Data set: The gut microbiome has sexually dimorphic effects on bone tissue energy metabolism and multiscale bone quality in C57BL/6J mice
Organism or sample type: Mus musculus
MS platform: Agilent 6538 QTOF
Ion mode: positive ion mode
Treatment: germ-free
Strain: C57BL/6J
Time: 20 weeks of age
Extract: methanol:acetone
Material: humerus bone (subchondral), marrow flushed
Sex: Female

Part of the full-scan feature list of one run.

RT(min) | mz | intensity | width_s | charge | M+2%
6.61 | 425.296 | 5.3e3 | 7 | - | -
6.61 | 823.654 | 4.4e3 | 5 | - | -
6.65 | 113.935 | 5.0e3 | 11 | - | -
6.70 | 124.998 | 6.4e3 | 12 | - | -
6.70 | 579.838 | 6.2e3 | 5 | - | -
6.72 | 803.487 | 6.3e3 | 5 | - | -
6.72 | 447.327 | 5.9e3 | 5 | - | -
6.74 | 721.579 | 5.2e3 | 8 | - | -
6.77 | 278.074 | 5.4e3 | 22 | - | -
6.79 | 124.202 | 2.2e3 | 11 | - | -
6.84 | 437.190 | 5.8e3 | 14 | - | -
6.84 | 120.907 | 5.7e3 | 48 | - | -
6.84 | 217.097 | 4.6e3 | 26 | - | -
6.84 | 148.110 | 4.0e3 | 98 | - | -
6.86 | 134.093 | 3.9e3 | 65 | - | -
6.86 | 126.997 | 3.4e3 | 48 | - | -
6.86 | 124.191 | 2.6e3 | 15 | - | -
6.88 | 570.346 | 4.2e3 | 11 | - | -
6.88 | 124.315 | 1.8e3 | 14 | - | -
6.90 | 601.850 | 4.8e3 | 8 | - | -
6.90 | 591.317 | 4.3e3 | 8 | - | -
6.90 | 226.152 | 3.0e3 | 16 | - | -
6.90 | 193.923 | 2.6e3 | 8 | - | -
6.90 | 124.268 | 2.2e3 | 23 | - | -
6.90 | 124.260 | 1.9e3 | 10 | - | -
6.90 | 124.276 | 1.8e3 | 12 | - | -
6.93 | 102.940 | 2.3e3 | 5 | - | -
6.95 | 240.095 | 4.1e3 | 10 | - | -
6.97 | 281.658 | 6.3e3 | 7 | - | -
6.97 | 113.935 | 4.7e3 | 31 | - | -
6.97 | 175.915 | 2.4e3 | 10 | - | -
6.99 | 128.960 | 5.5e3 | 69 | - | -
6.99 | 140.540 | 2.4e3 | 5 | - | -
6.99 | 126.089 | 2.1e3 | 12 | - | -
6.99 | 756.540 | 1.9e3 | 12 | - | -
7.02 | 316.021 | 3.0e3 | 8 | - | -
7.02 | 116.970 | 2.4e3 | 109 | - | -
7.04 | 586.304 | 6.0e3 | 5 | - | -
7.04 | 239.234 | 4.7e3 | 5 | - | -
7.04 | 596.257 | 3.9e3 | 5 | - | -
